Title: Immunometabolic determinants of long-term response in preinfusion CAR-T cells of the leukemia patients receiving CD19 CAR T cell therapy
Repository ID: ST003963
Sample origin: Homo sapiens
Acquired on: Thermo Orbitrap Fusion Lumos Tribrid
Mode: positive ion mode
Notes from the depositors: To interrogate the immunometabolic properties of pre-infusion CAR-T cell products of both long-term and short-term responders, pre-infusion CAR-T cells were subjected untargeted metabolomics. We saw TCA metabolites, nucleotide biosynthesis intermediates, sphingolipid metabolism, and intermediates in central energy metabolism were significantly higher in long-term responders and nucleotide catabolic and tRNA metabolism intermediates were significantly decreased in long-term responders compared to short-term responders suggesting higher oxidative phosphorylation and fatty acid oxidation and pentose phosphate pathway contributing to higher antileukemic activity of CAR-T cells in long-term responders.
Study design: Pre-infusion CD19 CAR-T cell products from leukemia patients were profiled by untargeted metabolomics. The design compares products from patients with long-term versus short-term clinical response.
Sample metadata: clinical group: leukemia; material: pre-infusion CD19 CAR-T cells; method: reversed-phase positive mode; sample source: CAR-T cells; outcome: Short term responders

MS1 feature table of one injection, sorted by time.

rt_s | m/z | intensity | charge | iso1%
532 | 124.0523 | 8.7e5 | - | -
532 | 530.2882 | 3.9e5 | - | -
533 | 122.0964 | 1.5e6 | - | -
533 | 814.6879 | 8.9e5 | - | -
533 | 811.6692 | 7.2e5 | - | -
533 | 801.6846 | 6.2e5 | - | -
533 | 704.5197 | 4.5e5 | 1 | 38
533 | 759.6376 | 4.3e5 | - | -
533 | 814.6293 | 3.4e5 | - | -
533 | 788.6729 | 3.0e5 | 1 | 37
533 | 794.5307 | 2.7e5 | - | -
534 | 520.3400 | 4.2e5 | 1 | 31
534 | 123.0803 | 3.6e5 | - | -
534 | 241.1868 | 2.4e5 | - | -
534 | 660.4898 | 1.9e5 | - | -
535 | 140.0816 | 1.0e6 | - | -
535 | 298.2743 | 2.1e5 | - | -
536 | 113.0708 | 6.4e5 | - | -
536 | 163.0753 | 2.7e5 | - | -
536 | 616.4633 | 2.5e5 | 1 | 34
536 | 394.3293 | 2.3e5 | - | -
536 | 149.0821 | 1.7e5 | - | -
537 | 140.0817 | 1.5e6 | - | -
537 | 774.5634 | 1.3e6 | 1 | 39
537 | 122.0712 | 5.9e5 | - | -
537 | 214.2166 | 2.5e5 | - | -
537 | 137.0821 | 2.2e5 | - | -
537 | 178.2846 | 9.3e5 | - | -
537 | 243.2050 | 3.1e5 | - | -
537 | 202.0888 | 2.1e5 | - | -
538 | 772.5488 | 1.5e6 | 1 | 45
538 | 812.6153 | 1.3e6 | - | -
538 | 704.5786 | 9.5e5 | - | -
538 | 789.6184 | 9.4e5 | - | -
538 | 787.6687 | 8.0e5 | - | -
538 | 785.6536 | 7.9e5 | 1 | 32
538 | 798.5637 | 6.1e5 | - | -
538 | 675.5439 | 5.2e5 | - | -
538 | 572.4375 | 4.7e5 | - | -
538 | 812.6718 | 4.5e5 | - | -
538 | 720.5540 | 4.3e5 | - | -
538 | 123.0803 | 4.2e5 | - | -
538 | 850.5952 | 4.1e5 | 1 | 65
538 | 429.0891 | 4.0e5 | 1 | 30
538 | 213.1669 | 3.8e5 | - | -
538 | 802.7269 | 2.9e5 | - | -
538 | 816.5752 | 2.7e5 | - | -
538 | 718.5754 | 2.4e5 | - | -
538 | 556.3038 | 2.4e5 | - | -
538 | 748.5830 | 2.3e5 | - | -
538 | 842.5903 | 1.7e5 | - | -
539 | 118.0862 | 1.4e6 | 1 | 5
539 | 830.7485 | 9.0e5 | - | -
539 | 702.5630 | 6.5e5 | - | -
539 | 799.7076 | 5.4e5 | - | -
539 | 746.5696 | 5.4e5 | 1 | 45
539 | 528.4110 | 3.2e5 | - | -
539 | 802.6880 | 3.1e5 | - | -
539 | 718.5388 | 2.3e5 | - | -
539 | 277.1799 | 4.9e5 | - | -
539 | 484.3847 | 3.3e5 | - | -
539 | 493.3347 | 2.9e5 | - | -
539 | 833.5864 | 2.8e5 | - | -
539 | 241.2129 | 2.4e5 | - | -
539 | 379.2645 | 2.2e5 | - | -
539 | 797.5499 | 1.9e5 | - | -
540 | 262.1438 | 2.7e5 | - | -
541 | 125.0902 | 1.2e6 | - | -
541 | 112.0868 | 6.5e5 | - | -
541 | 299.1620 | 5.5e5 | - | -
541 | 472.3401 | 1.3e6 | 1 | 27
541 | 139.9878 | 1.1e6 | - | -
541 | 421.2328 | 4.5e5 | - | -
541 | 440.3585 | 3.7e5 | - | -
541 | 796.5453 | 3.4e5 | - | -
541 | 777.5831 | 3.1e5 | - | -
541 | 457.3041 | 2.5e5 | - | -
541 | 298.2200 | 1.7e5 | - | -
543 | 395.2770 | 8.4e5 | 1 | 25
543 | 355.2845 | 1.1e6 | - | -
543 | 111.0201 | 8.9e5 | - | -
543 | 284.2405 | 2.8e5 | - | -
543 | 291.2531 | 1.9e5 | - | -
544 | 178.2870 | 2.7e5 | - | -
544 | 454.2931 | 3.6e5 | - | -
544 | 546.3553 | 1.8e5 | - | -
545 | 126.1025 | 1.2e6 | - | -
545 | 736.5764 | 4.9e5 | - | -
545 | 258.2429 | 3.6e5 | - | -
545 | 270.2512 | 2.4e5 | - | -
545 | 200.2010 | 2.0e5 | - | -
546 | 480.3088 | 5.0e5 | - | -
546 | 835.6666 | 2.9e5 | - | -
546 | 646.3798 | 2.1e5 | - | -
546 | 339.2896 | 2.1e5 | - | -
546 | 858.7696 | 1.9e5 | - | -
546 | 530.3248 | 1.8e5 | - | -
546 | 113.0708 | 1.3e6 | - | -
547 | 122.0713 | 8.9e5 | - | -
547 | 906.6727 | 1.7e5 | - | -
547 | 178.2825 | 5.5e5 | - | -
547 | 302.2511 | 1.7e5 | - | -
549 | 149.0234 | 7.8e5 | - | -
549 | 279.1592 | 4.7e5 | - | -
549 | 389.1120 | 3.0e5 | - | -
550 | 125.0902 | 1.4e6 | - | -
551 | 128.1182 | 1.3e6 | - | -
551 | 113.1072 | 6.5e5 | - | -
551 | 357.2822 | 3.5e5 | - | -
551 | 776.5792 | 8.2e5 | - | -
551 | 178.2862 | 7.0e5 | - | -
552 | 258.2248 | 1.3e6 | 1 | 13
552 | 137.0820 | 5.1e5 | - | -
552 | 197.1033 | 3.7e5 | - | -
552 | 165.9828 | 3.5e5 | - | -
552 | 260.2405 | 2.3e5 | - | -
552 | 202.0888 | 2.0e5 | - | -
552 | 118.0862 | 1.2e6 | - | -
552 | 395.2770 | 9.9e5 | - | -
552 | 355.2845 | 8.2e5 | - | -
552 | 184.0734 | 5.0e5 | - | -
552 | 323.2767 | 2.8e5 | - | -
552 | 723.5416 | 2.2e5 | - | -
553 | 123.0791 | 6.2e5 | - | -
554 | 122.0713 | 1.4e6 | - | -
554 | 124.0523 | 7.4e5 | - | -
554 | 496.3402 | 6.7e5 | - | -
554 | 480.3089 | 6.1e5 | 1 | 27
554 | 650.4395 | 3.8e5 | 1 | 31
554 | 368.4253 | 3.7e5 | - | -
554 | 124.0914 | 2.9e5 | - | -
556 | 104.1069 | 4.5e5 | - | -
556 | 269.2297 | 1.8e5 | - | -
557 | 355.2845 | 1.5e6 | 1 | 25
557 | 155.1291 | 1.1e6 | - | -
557 | 811.6037 | 1.0e6 | - | -
557 | 756.5526 | 9.9e5 | - | -
557 | 113.1072 | 9.4e5 | - | -
557 | 754.5363 | 7.9e5 | 1 | 41
557 | 822.5620 | 7.3e5 | 1 | 49
557 | 824.5783 | 7.3e5 | - | -
557 | 806.5678 | 6.7e5 | 1 | 55
557 | 169.1447 | 5.3e5 | - | -
557 | 341.2873 | 4.9e5 | - | -
557 | 747.6100 | 4.2e5 | - | -
557 | 848.5776 | 4.1e5 | 1 | 63
557 | 154.1339 | 3.9e5 | - | -
557 | 836.6112 | 3.8e5 | - | -
557 | 725.5572 | 3.3e5 | 1 | 41
557 | 730.5386 | 3.1e5 | - | -
557 | 753.5886 | 3.0e5 | - | -
557 | 405.3195 | 2.9e5 | - | -
557 | 728.5208 | 2.9e5 | 1 | 57
557 | 856.7552 | 2.9e5 | - | -
557 | 130.0974 | 2.9e5 | - | -
557 | 390.3217 | 2.9e5 | - | -
557 | 181.1449 | 2.9e5 | - | -
557 | 850.7147 | 2.8e5 | - | -
557 | 882.4923 | 2.8e5 | 1 | 58
557 | 856.5822 | 2.7e5 | 1 | 62
557 | 139.1229 | 2.6e5 | - | -
557 | 142.1339 | 2.6e5 | - | -
557 | 193.1447 | 2.6e5 | - | -
557 | 130.1338 | 2.5e5 | - | -
557 | 196.1558 | 2.4e5 | - | -
557 | 796.6223 | 2.4e5 | - | -
557 | 837.6806 | 2.2e5 | - | -
557 | 772.5851 | 2.2e5 | 1 | 72
557 | 798.7002 | 2.1e5 | - | -
557 | 768.5887 | 2.1e5 | - | -
557 | 796.5844 | 2.1e5 | 1 | 62
557 | 373.2949 | 2.1e5 | - | -
557 | 822.6923 | 2.0e5 | - | -
557 | 171.1240 | 2.0e5 | - | -
557 | 708.5451 | 2.0e5 | - | -
557 | 155.0927 | 1.7e5 | - | -
557 | 228.2324 | 5.0e5 | - | -
557 | 365.2872 | 4.2e5 | 1 | 29
557 | 178.2825 | 4.0e5 | - | -
557 | 123.0804 | 3.9e5 | - | -
557 | 383.2978 | 2.9e5 | - | -
557 | 850.5534 | 2.0e5 | 1 | 77
558 | 353.2872 | 3.8e5 | 1 | 29
558 | 630.4793 | 1.9e5 | - | -
559 | 438.2982 | 9.0e5 | 1 | 23
559 | 494.8121 | 4.6e5 | - | -
559 | 586.4532 | 3.4e5 | - | -
559 | 804.5523 | 3.1e5 | - | -
559 | 546.4887 | 3.0e5 | - | -
559 | 491.3743 | 2.3e5 | 2 | 74
559 | 451.3242 | 1.8e5 | - | -
559 | 484.4367 | 1.8e5 | - | -
561 | 542.4270 | 3.0e5 | - | -
561 | 137.0821 | 4.6e5 | - | -
561 | 124.0891 | 2.7e5 | - | -
562 | 498.4006 | 2.7e5 | - | -
563 | 454.3740 | 1.9e5 | - | -
563 | 124.0913 | 2.1e5 | - | -
564 | 410.3478 | 2.5e5 | - | -
564 | 124.0922 | 2.1e5 | - | -
564 | 202.0884 | 2.0e5 | - | -
564 | 481.3344 | 1.7e5 | - | -
565 | 339.2897 | 2.4e5 | - | -
566 | 178.2854 | 6.4e5 | - | -
566 | 776.5785 | 6.4e5 | - | -
566 | 804.6045 | 2.5e5 | - | -
566 | 270.2793 | 1.8e5 | - | -
567 | 129.1022 | 4.9e5 | - | -
567 | 449.3448 | 1.7e5 | - | -
568 | 380.3314 | 7.2e5 | 1 | 21
568 | 114.1025 | 6.1e5 | - | -
568 | 123.0805 | 2.7e5 | - | -
568 | 777.5818 | 2.5e5 | - | -
568 | 852.7300 | 1.8e5 | - | -
568 | 772.6213 | 1.8e5 | - | -
568 | 169.1083 | 3.1e5 | - | -
568 | 518.3221 | 3.0e5 | - | -
568 | 818.6386 | 2.0e5 | - | -
569 | 125.0902 | 1.5e6 | - | -
569 | 136.0868 | 1.1e6 | - | -
571 | 520.3952 | 3.7e5 | - | -
571 | 136.0868 | 1.2e6 | - | -
572 | 497.3435 | 5.6e5 | - | -
572 | 522.3557 | 3.5e5 | - | -
572 | 1022.7555 | 1.9e5 | - | -
572 | 520.8966 | 2.2e5 | - | -
573 | 600.4685 | 5.0e5 | - | -
574 | 826.5954 | 1.3e6 | 1 | 55
574 | 746.6064 | 9.8e5 | - | -
574 | 512.4160 | 8.7e5 | 1 | 30
574 | 479.3553 | 7.1e5 | 1 | 48
574 | 813.6190 | 7.0e5 | - | -
574 | 776.5757 | 6.1e5 | 1 | 48
574 | 556.4422 | 5.7e5 | 1 | 38
574 | 124.0523 | 5.3e5 | - | -
574 | 832.5831 | 4.7e5 | - | -
574 | 775.6046 | 4.3e5 | - | -
574 | 825.5818 | 4.1e5 | - | -
574 | 603.5349 | 3.3e5 | - | -
574 | 838.6302 | 2.7e5 | - | -
574 | 817.7074 | 2.7e5 | - | -
574 | 744.5535 | 2.3e5 | - | -
574 | 830.5677 | 2.2e5 | - | -
574 | 800.6165 | 2.1e5 | - | -
574 | 878.6987 | 1.8e5 | - | -
574 | 815.6332 | 1.7e5 | - | -
574 | 880.4770 | 1.7e5 | - | -
575 | 469.3930 | 2.7e5 | - | -
576 | 128.1181 | 1.3e6 | - | -
576 | 127.0865 | 5.5e5 | - | -
576 | 125.1072 | 4.2e5 | - | -
576 | 183.1242 | 2.0e5 | - | -
576 | 196.1557 | 1.9e5 | - | -
576 | 612.1830 | 1.8e5 | - | -
576 | 242.2480 | 1.8e5 | - | -
577 | 424.3636 | 1.3e6 | 1 | 25
577 | 468.3896 | 1.0e6 | - | -
577 | 380.3372 | 1.2e6 | 1 | 19
577 | 195.1232 | 3.7e5 | - | -
578 | 336.3111 | 4.6e5 | - | -
578 | 363.3108 | 2.5e5 | - | -
578 | 688.5206 | 2.5e5 | - | -
578 | 178.2839 | 6.8e5 | - | -
578 | 644.4946 | 6.3e5 | 1 | 44
578 | 336.3262 | 3.1e5 | - | -
578 | 428.3372 | 2.7e5 | - | -
580 | 600.4687 | 4.9e5 | 1 | 29
581 | 556.4423 | 5.4e5 | 1 | 30
582 | 180.1244 | 3.6e5 | - | -
582 | 480.1573 | 1.4e6 | 1 | 37
582 | 248.0590 | 1.1e6 | - | -
582 | 281.0511 | 9.8e5 | - | -
582 | 322.0779 | 6.5e5 | - | -
582 | 512.4159 | 6.3e5 | - | -
582 | 149.0449 | 4.7e5 | - | -
582 | 429.0889 | 4.4e5 | 1 | 40
582 | 167.0554 | 4.0e5 | - | -
582 | 225.0607 | 2.7e5 | - | -
582 | 224.0633 | 2.4e5 | - | -
582 | 225.0430 | 1.9e5 | - | -
582 | 142.1590 | 1.8e5 | - | -
583 | 536.6132 | 9.8e5 | 1 | 47
583 | 549.4163 | 7.1e5 | 2 | 66
583 | 108.0556 | 3.0e5 | - | -
583 | 124.0910 | 1.9e5 | - | -
583 | 137.0821 | 9.5e5 | - | -
584 | 336.3263 | 1.2e6 | 1 | 19
584 | 376.3188 | 4.4e5 | - | -
584 | 242.2480 | 3.3e5 | - | -
584 | 124.0814 | 1.8e5 | - | -
584 | 119.0604 | 1.7e5 | - | -
586 | 674.4630 | 2.3e5 | - | -
588 | 548.3011 | 5.3e5 | 1 | 33
588 | 604.3637 | 2.0e5 | - | -
588 | 269.0995 | 3.5e5 | - | -
589 | 695.3588 | 1.4e6 | 1 | 39
589 | 581.2429 | 1.2e6 | 1 | 26
589 | 972.4806 | 1.1e6 | 2 | 104
589 | 1291.1296 | 9.3e5 | 2 | 147
589 | 682.3630 | 8.3e5 | 1 | 40
589 | 680.3477 | 7.7e5 | 1 | 43
589 | 974.9579 | 3.0e5 | 2 | 100
589 | 128.1181 | 1.3e6 | - | -
589 | 767.3795 | 3.1e5 | - | -
590 | 125.0840 | 2.8e5 | - | -
590 | 124.0921 | 2.6e5 | - | -
590 | 702.5360 | 2.5e5 | - | -
590 | 124.0909 | 2.1e5 | - | -
590 | 137.0821 | 1.1e6 | - | -
590 | 178.2836 | 7.1e5 | - | -
590 | 140.1181 | 5.9e5 | - | -
590 | 152.1183 | 5.2e5 | - | -
590 | 335.2946 | 5.0e5 | - | -
590 | 179.1292 | 4.8e5 | - | -
590 | 139.0977 | 4.8e5 | - | -
590 | 142.0975 | 4.6e5 | - | -
590 | 374.3031 | 4.5e5 | 1 | 21
590 | 206.1400 | 4.3e5 | - | -
590 | 194.1401 | 4.2e5 | - | -
590 | 164.1181 | 3.7e5 | - | -
590 | 195.0877 | 3.4e5 | - | -
590 | 123.0917 | 3.2e5 | - | -
590 | 150.0856 | 2.0e5 | - | -
590 | 141.0851 | 1.9e5 | - | -
590 | 182.0924 | 1.8e5 | - | -
590 | 229.2358 | 1.7e5 | - | -
591 | 658.5106 | 4.1e5 | - | -
591 | 670.4680 | 2.8e5 | 1 | 44
591 | 653.4415 | 2.6e5 | 1 | 38
591 | 427.3033 | 2.4e5 | - | -
593 | 123.0792 | 1.2e6 | - | -
593 | 614.4840 | 6.8e5 | - | -
593 | 200.0931 | 5.4e5 | - | -
593 | 121.0634 | 4.4e5 | - | -
593 | 135.0791 | 3.8e5 | - | -
593 | 112.0504 | 3.3e5 | - | -
593 | 139.0740 | 3.0e5 | - | -
593 | 571.4615 | 2.9e5 | - | -
593 | 160.0743 | 2.6e5 | - | -
593 | 177.0772 | 2.6e5 | - | -
593 | 162.0900 | 2.1e5 | - | -
593 | 132.0556 | 1.9e5 | - | -
593 | 659.5139 | 1.7e5 | - | -
594 | 578.4371 | 8.2e5 | 2 | 63
594 | 526.4316 | 1.0e6 | 1 | 34
594 | 570.4578 | 8.0e5 | - | -
594 | 167.1290 | 7.7e5 | - | -
594 | 111.0745 | 3.1e5 | - | -
594 | 174.0773 | 2.2e5 | - | -
594 | 208.1556 | 2.0e5 | - | -
594 | 166.1338 | 1.9e5 | - | -
594 | 220.1556 | 1.9e5 | - | -
594 | 569.9236 | 1.9e5 | - | -
594 | 153.0771 | 1.8e5 | - | -
594 | 207.1240 | 1.8e5 | - | -
594 | 203.1291 | 1.7e5 | - | -
594 | 258.1463 | 1.7e5 | - | -
594 | 830.5676 | 1.7e5 | - | -
595 | 550.6289 | 1.3e6 | 1 | 41
595 | 776.5789 | 5.8e5 | - | -
595 | 824.5780 | 5.4e5 | - | -
595 | 284.2405 | 2.2e5 | - | -
595 | 913.7461 | 2.0e5 | - | -
595 | 509.3657 | 1.8e5 | - | -
595 | 482.4053 | 1.4e6 | 1 | 28
595 | 522.3556 | 2.9e5 | - | -
595 | 112.0949 | 2.0e5 | - | -
595 | 127.1059 | 1.8e5 | - | -
595 | 184.1082 | 1.7e5 | - | -
596 | 394.3527 | 1.1e6 | - | -
596 | 464.3584 | 4.3e5 | - | -
596 | 214.1087 | 2.8e5 | - | -
596 | 377.3262 | 2.8e5 | - | -
596 | 720.3017 | 3.8e5 | 1 | 50
597 | 239.1492 | 1.7e5 | - | -
597 | 350.3266 | 5.7e5 | - | -
597 | 395.3561 | 3.0e5 | - | -
598 | 242.2480 | 3.6e5 | - | -
598 | 326.3055 | 2.7e5 | - | -
599 | 139.0865 | 6.0e5 | - | -
599 | 422.3480 | 4.7e5 | - | -
599 | 313.2740 | 4.0e5 | - | -
599 | 355.2824 | 3.6e5 | - | -
599 | 658.5103 | 3.2e5 | - | -
599 | 405.3210 | 3.0e5 | - | -
599 | 269.1931 | 1.9e5 | - | -
599 | 183.1017 | 1.9e5 | - | -
599 | 1073.3066 | 1.8e5 | - | -
599 | 443.3345 | 7.9e5 | - | -
599 | 399.3082 | 6.6e5 | - | -
599 | 124.0523 | 4.8e5 | - | -
599 | 357.2819 | 1.8e5 | - | -
600 | 776.5154 | 2.1e5 | - | -
601 | 153.1022 | 2.3e5 | - | -
601 | 152.0818 | 4.7e5 | - | -
601 | 166.0974 | 4.6e5 | - | -
601 | 683.3475 | 4.1e5 | 1 | 48
601 | 147.0665 | 2.8e5 | - | -
601 | 187.0978 | 2.7e5 | - | -
601 | 233.1511 | 2.2e5 | - | -
